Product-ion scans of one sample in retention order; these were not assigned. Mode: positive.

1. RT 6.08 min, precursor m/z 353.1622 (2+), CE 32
strong (>30%): 201.1236 156.0769 110.0715
medium (5-30%): 683.3422 682.3511 549.2625 521.2717 414.1978 343.1594 340.2011 339.1641 269.1604 229.1175 186.0885 178.0587 157.0798 88.0396 87.0554 86.0964
weak (<5%): 567.3002 522.2735 476.2207 415.1958 408.1842 366.1290 344.1614 336.1373 327.1679 295.1556 293.1602 251.1523 228.1340 183.1129 158.0924 156.0992

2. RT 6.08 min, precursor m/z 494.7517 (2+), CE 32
strong (>30%): 760.3869 201.1238 120.0813
medium (5-30%): 761.3799 661.3051 532.2751 294.1439 229.1190 202.1281 156.1018 156.0764 147.0767 142.0860 141.1030 136.0750 130.0493 129.1011 110.0715 102.0550 86.0962 84.0811 84.0453 72.0811 70.0652
weak (<5%): 560.1321 559.9496 381.1714 330.1826 295.1535 223.1077 215.9456 207.1154 183.1130 112.0866 101.0707 88.0385

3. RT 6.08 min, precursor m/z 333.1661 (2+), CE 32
strong (>30%): 201.1234 183.1129 156.0770 110.0714 86.0965
medium (5-30%): 438.2150 437.2144 340.1995 289.6526 289.1584 269.1594 205.0969 188.0705 157.0797 155.1182 141.1022 115.0504 88.0394
weak (<5%): 324.6507 319.0979 315.6485 281.1568 280.6447 280.1281 254.1505 211.1093 202.1270 169.0610 166.0869 156.1009 146.0604 141.0660 138.0915 111.0751 70.0287 69.0700

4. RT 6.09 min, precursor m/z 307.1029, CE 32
strong (>30%): 307.1031 216.0485
medium (5-30%): 158.0200
weak (<5%): 242.1126 160.0345 149.0690 116.9926 85.0283 77.9689

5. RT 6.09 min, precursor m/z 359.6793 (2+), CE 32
strong (>30%): 207.1129 156.0770 120.0809
medium (5-30%): 484.2526 284.1358 267.1083 266.1254 249.0978 248.1140 235.1077 221.1018 208.1162 173.1281 162.0912 144.0809 110.0714 101.0712 87.0555 86.0964 60.0446
weak (<5%): 485.2535 350.6740 220.1194 201.1247 84.0440

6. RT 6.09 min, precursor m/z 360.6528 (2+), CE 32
strong (>30%): 360.6529 303.1397 207.1131 156.0769 110.0715
medium (5-30%): 583.2361 485.2506 484.2477 352.1438 303.6419 294.6277 294.1338 280.1371 271.6240 267.1081 246.5973 238.0853 237.5922 235.1082 223.5939 215.0815 208.1163 173.1289 162.0919 157.0796 121.0843 120.0808 101.0707 87.0552 86.0966 60.0444
weak (<5%): 351.1753 338.1021 308.1318 249.1015 201.1232

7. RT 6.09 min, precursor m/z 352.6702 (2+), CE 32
strong (>30%): 352.6703 201.1234 156.0769 110.0714
medium (5-30%): 682.3545 549.2673 521.2707 476.2221 414.1996 408.1829 343.1608 339.1679 334.1496 295.1545 269.1597 229.1175 186.0867 178.0585 88.0394 87.0554 86.0967
weak (<5%): 683.3507 415.1976 344.1648 340.1983 299.1704 202.1260 183.1147 158.0929 157.0785 156.0470

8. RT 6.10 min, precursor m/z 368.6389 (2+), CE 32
strong (>30%): 368.6384 311.1253 254.5835 201.1239 156.0769 110.0714 86.0966
medium (5-30%): 430.1172 397.0805 360.1325 359.6328 350.1255 340.2030 324.6123 324.1516 316.6104 316.1152 311.6266 302.1181 293.6091 288.1223 281.5895 270.6041 255.0865 246.0754 245.5782 231.5797 229.1178 183.1138 164.0822 161.0416 159.0925 141.1021 109.0631 88.0388 82.0524

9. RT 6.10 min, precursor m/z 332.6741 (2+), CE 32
strong (>30%): 437.2140 201.1234 183.1130 156.0769 110.0714 86.0964
medium (5-30%): 340.1971 315.6490 289.6539 289.1587 280.6443 280.1309 269.1591 156.1002 155.1181 141.1019 115.0503 88.0394
weak (<5%): 324.6526 324.1655 323.1931 254.1518 211.1101 166.0868 141.0659 138.0912 113.1076 70.0291 69.0700

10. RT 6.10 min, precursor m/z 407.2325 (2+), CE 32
strong (>30%): 571.3582 203.1026 132.0773 87.0555 70.0653
medium (5-30%): 611.3643 583.3647 577.2997 572.3504 552.3279 498.2734 472.2875 390.2076 389.7112 344.1167 341.2021 325.1530 292.9259 256.1770 243.1106 239.1523 226.0831 225.1752 211.6130 209.1398 209.0571 183.1129 136.0387 115.0504 112.0874 110.0714 98.0228 88.0394 86.0969 84.0440 72.0813

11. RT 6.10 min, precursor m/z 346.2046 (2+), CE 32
strong (>30%): 341.1941 337.2025 328.6879 328.1948 324.1666 319.6851 245.1488 219.1344 215.1023 213.0982 187.1083 171.0779 156.0776 143.0822 110.0716 84.0806
medium (5-30%): 310.6761 201.1262 195.0879 132.1016 86.0965 78.8315

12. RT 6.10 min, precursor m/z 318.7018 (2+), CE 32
strong (>30%): 318.7024 260.0911 176.0709 130.0654 85.0285
medium (5-30%): 309.6984 300.6920 291.6860 284.1728 144.1024 129.1011 110.0713 84.0808 60.0811
weak (<5%): 299.2001 266.1600 220.8837 218.8652 156.0772

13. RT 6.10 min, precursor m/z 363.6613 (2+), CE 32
strong (>30%): 704.3281 567.2739 353.6627 335.0707 312.1774 110.0719 86.0972
medium (5-30%): 705.3400 588.0660 452.2526 387.7324 349.8956 344.6513 339.1624 312.6757 289.0937 239.6049 201.1233 176.0168 132.7389 120.0808 88.0398 84.0448 70.4132 70.0653

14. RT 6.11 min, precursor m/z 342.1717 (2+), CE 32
strong (>30%): 201.1235 156.0770 110.0715 86.0965
medium (5-30%): 455.2380 454.2390 437.2188 269.1596 229.1189 202.1255 186.0864 183.1131 158.0927 157.0805 156.1020 141.1028 88.0393
weak (<5%): 340.2021 299.1717 251.1492 201.0803 141.0662 138.0916

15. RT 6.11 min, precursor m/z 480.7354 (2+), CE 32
strong (>30%): 215.1028 187.1080 72.0809
medium (5-30%): 747.3731 746.3698 647.3001 533.2759 532.2736 373.6895 239.1497 188.1109 169.0971 142.0862 127.0868
weak (<5%): 648.3004 433.2031 416.1785 259.0922 70.0650

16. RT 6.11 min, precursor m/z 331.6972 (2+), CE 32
strong (>30%): 331.6970 323.1938 322.6920 313.6868 312.1784
medium (5-30%): 314.1892 305.1779 304.6786 284.1620 175.1190 158.0922 157.1062 156.5930 156.0772 138.0819 137.0792 136.0765 133.5905 112.0872 110.0715 70.0651 60.0559
weak (<5%): 488.2733 470.2693 424.2594 315.1940 313.1811 297.1837 294.1674 277.1426 235.1190 201.1256 185.0966 81.0698

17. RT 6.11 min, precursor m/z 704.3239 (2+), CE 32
strong (>30%): 704.3293 110.0715
medium (5-30%): 1171.5140 1101.5873 1101.0690 1037.5469 856.7744 856.4345 856.0909 803.0895 802.7532 802.4195 802.0817 759.7299 759.3983 735.0567 734.7222 567.2729 452.2515 414.1969 343.1605 339.1605 245.1867 237.1347 229.1187 209.1404 204.0868 201.1237 186.0762 164.1183 144.0655 138.0541 132.1021 129.1022 126.0552 101.0711

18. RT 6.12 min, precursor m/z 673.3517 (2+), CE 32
strong (>30%): 673.3483 651.8581 651.3569 129.1024
medium (5-30%): 652.3597 642.8562 642.3575 636.3544 490.2631 419.2314 242.1133 234.1082 214.1198 186.1236 147.0767 131.0818 130.0499
weak (<5%): 812.4534 713.3812 702.4204 636.8499 589.3342 578.8248 578.3273 343.1601 325.1512 257.1622 240.1360 217.0806 216.0977 199.0713 181.0603 155.0828 110.0959 110.0720 101.0711

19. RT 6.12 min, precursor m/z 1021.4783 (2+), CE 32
strong (>30%): 1021.4641
medium (5-30%): 1348.6149 237.1346 209.1397 164.1183
weak (<5%): 1806.8163 1805.7593 1690.7506 1578.6763 1577.6709 1463.6357 1349.6172 1211.5903 1097.5465 1096.5583 1013.4561 1012.9586 1012.4594 946.4078 931.4262 930.9327 910.4805 903.9020 903.4061 845.9001 809.4158 694.3159 465.2543 437.2489 352.1612 334.1506 290.1610 255.3380 253.0927 201.1237 192.1137

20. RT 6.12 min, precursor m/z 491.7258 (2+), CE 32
strong (>30%): 491.7267
medium (5-30%): 532.2713 434.2149 427.2034 215.1022 187.1082 110.0717 72.0809
weak (<5%): 961.4553 960.4556 845.4388 831.4103 751.3290 533.2681 483.2153 451.1841 427.7083 418.1967 416.1779 403.2328 379.1939 369.6915 287.1353 239.1507 201.1232 187.1442 136.0766 129.1023 120.0811 102.0551 101.0709 88.0393 86.0968 84.0807 84.0445 70.0656

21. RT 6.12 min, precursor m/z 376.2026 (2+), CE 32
strong (>30%): 207.1128 120.0807
medium (5-30%): 517.2914 500.2685 389.2415 276.1525 258.1413 235.1062 208.1152 196.1449 162.0903 147.1119 130.0861 129.1013 102.0535 101.0702 87.6887 86.0966 84.0803 60.0446

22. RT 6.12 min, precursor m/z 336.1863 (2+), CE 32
strong (>30%): 336.1878 313.1830
medium (5-30%): 352.2486 334.2397 327.6786 327.1811 313.6839 304.6749 304.1788 290.6853 290.1815 281.6750 281.1747 165.0545 147.0442 123.0441 119.0489 110.0716 107.0491
weak (<5%): 516.3055 507.3258 461.3134 443.2996 272.1709 263.6659 263.1618 222.1529 156.0764 121.0646 95.0495

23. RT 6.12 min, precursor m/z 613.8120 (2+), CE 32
strong (>30%): 201.1232 129.1022 110.0714 101.0712 86.0965
medium (5-30%): 749.3679 709.9907 709.6420 704.3315 610.2670 610.0460 608.6491 607.2922 603.0535 602.8145 602.5626 598.5590 243.1349 216.0976 215.1401 204.0850 197.1299 187.1441 156.0781 147.0775 144.0662 141.1039 136.0761 132.1023 126.0549 122.6025 120.0811 113.0706 112.0868 106.0503 105.0660

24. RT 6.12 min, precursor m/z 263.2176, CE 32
strong (>30%): 120.0809 116.0707
medium (5-30%): 70.0652

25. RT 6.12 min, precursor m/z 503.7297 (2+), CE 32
strong (>30%): 110.0713 86.0963 84.0445 72.0808
medium (5-30%): 596.3023 571.2759 496.9113 494.2329 213.1648 209.1405 201.1235 185.1667 156.0768 138.2899 136.0763 130.0503 129.1032 111.0756 109.0075 106.3247 102.0556 101.0711 88.0390 87.1006 87.0552 84.0810 83.0612 79.9653 71.8453 70.0648
weak (<5%): 108.5762

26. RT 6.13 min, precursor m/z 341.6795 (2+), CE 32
strong (>30%): 201.1233 156.0772 110.0708 86.0967
medium (5-30%): 585.0732 454.2415 269.1628 202.1278 196.2618 158.0923 156.3979 156.1036 143.4100 141.1023 135.4936 88.6291 88.3468 88.0392 54.2636

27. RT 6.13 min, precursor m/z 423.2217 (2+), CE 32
strong (>30%): 631.3392 406.2974 403.2253 290.2142 236.1649 187.1081 171.1484 110.0710 72.0809 70.0651
medium (5-30%): 532.2690 352.1555 338.2874 302.7806 274.1913 229.1187 215.1048 201.1227 172.4516 159.0477 155.1864 136.0777 129.1015 120.0811 86.0966 85.6326 84.0806 81.0703 69.8243

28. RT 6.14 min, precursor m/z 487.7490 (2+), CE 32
strong (>30%): 756.3639 643.2802 86.0965
medium (5-30%): 757.3666 644.2839 571.2970 478.7413 378.6848 364.6878 322.1432 254.1245 219.1339 201.1240 120.0802 110.0715 106.0499 84.0440
weak (<5%): 869.4563 626.2517 528.2485 400.1961 271.1521 129.1021 88.0393 87.1005 72.0810 70.0652

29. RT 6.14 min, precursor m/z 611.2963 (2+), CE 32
strong (>30%): 611.2977 110.0715
medium (5-30%): 1066.5187 798.3741 669.3279 570.2592 449.2312 325.1494 297.1556 201.1233 156.0771 129.1021 86.0965
weak (<5%): 1067.5206 1038.5061 937.4612 897.4421 799.3799 781.3855 661.3123 602.7853 602.2878 532.2740 424.2221 416.1776 396.2242 285.1151 280.1299 267.1080 249.0989 239.1509 229.1199 226.0822 183.1134 136.0756 112.0871

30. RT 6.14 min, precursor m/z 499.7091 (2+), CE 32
strong (>30%): 480.2935 452.3004 367.2102 129.1026 110.0718 84.0806 84.0445 70.0653
medium (5-30%): 792.4261 664.3756 657.8020 646.3615 602.7933 602.2916 558.2511 499.7153 495.0012 491.2412 491.0009 490.7488 481.2986 372.1859 339.2158 332.2006 261.1553 200.1025 195.0863 183.1127 183.0768 167.0886 136.0761 115.0865 112.0870 101.0713 89.0709 86.0966

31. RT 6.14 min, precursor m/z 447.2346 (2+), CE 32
strong (>30%): 447.2332 84.0809
medium (5-30%): 545.3030 460.2831 438.7281 438.2263 389.7198 134.0456 129.1023 110.0715 88.0394 86.0964
weak (<5%): 527.2897 461.2845 442.2643 390.2256 202.8108 195.0862 164.6902 128.0265 105.7136 84.0438

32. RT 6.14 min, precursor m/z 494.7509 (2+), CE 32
strong (>30%): 760.3771 379.2227 229.1184 201.1232 129.1026 120.0807 110.0714 84.0809 84.0447 70.0652
medium (5-30%): 761.3937 701.9344 662.3163 661.3109 558.2624 533.2678 532.2684 477.7298 477.2938 367.2099 334.2020 302.8079 239.1508 235.1128 223.1457 215.5798 202.1247 183.1138 156.1020 136.0763 130.0489 112.0882 102.0550 101.0709 86.0963 72.0811

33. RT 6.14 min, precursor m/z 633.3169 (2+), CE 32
strong (>30%): 633.3167 129.1024 120.0809 110.0715
medium (5-30%): 629.3139 629.0649 628.8112 628.5621 592.8002 592.5498 592.3019 588.2964 588.0475 587.7983 319.1413 235.1167 166.0619 147.0767 136.0755 130.0504 101.0710
weak (<5%): 761.0407 734.6990 628.3178 624.8001 605.3015 580.8039 320.1461 251.1503 216.0973 207.1241 156.0782 126.0561 115.0508 105.0663 102.0553

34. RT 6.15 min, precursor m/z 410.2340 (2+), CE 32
strong (>30%): 401.7244 401.2258 302.7845 136.0768 129.1032 110.0711 84.0812 84.0444 72.0809
medium (5-30%): 278.1715 266.1721 248.5811 70.0655 59.2214

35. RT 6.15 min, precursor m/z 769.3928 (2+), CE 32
strong (>30%): 769.3867
medium (5-30%): 657.8353 657.3345 623.3634 235.1193 204.1338 157.0969 129.1024 110.0717
weak (<5%): 1216.5894 985.5094 760.8870 760.3752 732.3577 658.3378 624.3643 526.3093 420.2389 389.2512 333.1647 332.2263 329.1491 311.1329 242.1131 224.1032 216.0984 207.1235 197.1276 195.0875 187.1063 186.1231 185.0934 167.0830 166.0611 129.0668 120.0809

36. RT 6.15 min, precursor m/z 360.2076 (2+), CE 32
strong (>30%): 360.2105 342.2025 215.1399 197.1289 129.1026 118.0861 110.0711 70.0654
medium (5-30%): 369.2002 312.1548 302.7824 293.6519 243.1384 225.1218 207.1136 173.6547 86.0963 72.0811 66.5146

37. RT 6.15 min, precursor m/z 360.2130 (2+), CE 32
strong (>30%): 360.2110 351.2027 215.1366 129.1017 118.0860 110.0710 84.0804 70.0651
medium (5-30%): 369.1989 310.4321 265.3851 207.1142 197.1295 86.0963 72.0809 51.1574

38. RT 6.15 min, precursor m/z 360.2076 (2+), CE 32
strong (>30%): 360.2064 351.2047 302.7759 225.1234 215.1387 207.1133 197.1299 129.1023 118.0862 110.0720 86.0966 84.0806 70.0649
medium (5-30%): 143.6688 113.8848

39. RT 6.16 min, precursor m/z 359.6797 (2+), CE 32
strong (>30%): 684.0297 605.6580 539.6324 351.1959 308.8996 215.1358 129.1025 102.2864 99.1337 74.3783 70.0654

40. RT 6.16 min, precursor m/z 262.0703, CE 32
strong (>30%): 120.0812 116.0708
medium (5-30%): 215.8941 70.0656

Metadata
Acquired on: Thermo Q Exactive HF-X Orbitrap
Sample: run type: pooled QC; chromatography: Reversed phase; Acquity UPLC HSS T3 C18 (100 x 2.1mm, 1.8um); material: Seminal plasma
Title: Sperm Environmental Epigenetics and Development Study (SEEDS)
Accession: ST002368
